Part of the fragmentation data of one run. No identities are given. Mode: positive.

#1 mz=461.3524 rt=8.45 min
- 149.0961[13]
- 165.0892[87]
- 166.0977[21]
- 178.0968[12]
- 189.1243[11]
- 191.0696[11]
- 191.1070[10]
- 203.1060[100]
- 223.0620[16]
- 225.0427[24]
- 229.1226[20]
- 243.1384[10]
- 299.0623[16]
- 444.3591[10]

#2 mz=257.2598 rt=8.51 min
- 95.0834[39]
- 97.0649[38]
- 102.0914[69]
- 114.1279[39]
- 115.9630[100]
- 117.9584[78]
- 133.9739[49]
- 148.9638[54]
- 165.0012[40]
- 228.8966[82]
- 233.8987[44]
- 253.8920[38]

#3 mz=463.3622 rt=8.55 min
- 137.0933[6]
- 149.0961[18]
- 164.0823[4]
- 165.0912[74]
- 166.0954[16]
- 178.0981[8]
- 203.1041[9]
- 205.1227[100]
- 206.1242[12]

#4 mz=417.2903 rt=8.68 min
- 137.0953[7]
- 149.0949[12]
- 164.0825[6]
- 165.0900[100]
- 166.0941[10]
- 177.0892[11]
- 191.1067[9]
- 203.1056[6]
- 205.1212[13]
- 399.2877[5]

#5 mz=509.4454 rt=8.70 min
- 95.0834[22]
- 121.0989[26]
- 123.1135[18]
- 135.1143[52]
- 137.1304[23]
- 139.1090[21]
- 142.0252[28]
- 149.1313[39]
- 163.1482[37]
- 219.2107[100]
- 220.2136[23]
- 237.2201[76]
- 256.2622[45]
- 283.2610[25]

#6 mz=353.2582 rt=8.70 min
- 130.9979[40]
- 142.9960[36]
- 153.0215[27]
- 170.9926[42]
- 174.9890[62]
- 176.9826[33]
- 185.0106[28]
- 187.0095[24]
- 189.0044[100]
- 191.0000[21]
- 199.0257[30]
- 201.0186[21]
- 203.0223[39]
- 205.0176[22]

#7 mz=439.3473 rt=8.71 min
- 121.1003[11]
- 135.1154[21]
- 147.1149[17]
- 149.1309[12]
- 161.1307[10]
- 163.1485[12]
- 186.0645[9]
- 189.1624[44]
- 191.1781[41]
- 201.1618[17]
- 203.1786[100]
- 204.1819[16]
- 205.1945[15]
- 277.2125[13]

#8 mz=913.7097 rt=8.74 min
- 163.1479[18]
- 189.1608[14]
- 191.1800[100]
- 203.1794[57]
- 205.1919[15]
- 207.1773[12]
- 217.1962[12]
- 249.1827[54]
- 250.1975[11]
- 393.3469[12]
- 411.3602[71]
- 412.3669[24]
- 439.3580[60]
- 440.3592[25]

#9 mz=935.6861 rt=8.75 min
- 475.2328[13]
- 477.2324[11]
- 479.3491[100]
- 480.3530[23]
- 481.3518[7]
- 497.3661[4]

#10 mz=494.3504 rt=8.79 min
- 123.1112[5]
- 142.0229[6]
- 155.0121[9]
- 240.9089[5]
- 251.0414[5]
- 280.2127[4]
- 322.3476[100]
- 323.3516[17]
- 324.3571[5]
- 340.3607[27]
- 341.3608[5]
- 395.2529[5]
- 420.3064[8]
- 476.3664[7]

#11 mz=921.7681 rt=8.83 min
- 123.1156[18]
- 147.1159[19]
- 149.1320[9]
- 189.1622[16]
- 203.1779[35]
- 207.1732[25]
- 217.1939[44]
- 271.2403[10]
- 407.3672[30]
- 408.3683[10]
- 425.3767[100]
- 426.3797[48]
- 443.3878[57]
- 444.3880[18]

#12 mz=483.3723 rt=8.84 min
- 93.0675[6]
- 123.0351[5]
- 133.1043[6]
- 135.0444[6]
- 147.1149[6]
- 203.1830[25]
- 217.1937[7]
- 237.1054[6]
- 313.2050[7]
- 321.2779[8]
- 425.3760[18]
- 480.4062[15]
- 481.3678[41]
- 483.3764[100]

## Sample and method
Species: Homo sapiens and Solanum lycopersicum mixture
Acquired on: maXis
This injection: serum percent: 25; material: mixture of human serum (NIST SRM 1950), human fecal extracts and tomato seedling extract; extract: 70/30 methanol/water, SPE Oasis HLB
Title: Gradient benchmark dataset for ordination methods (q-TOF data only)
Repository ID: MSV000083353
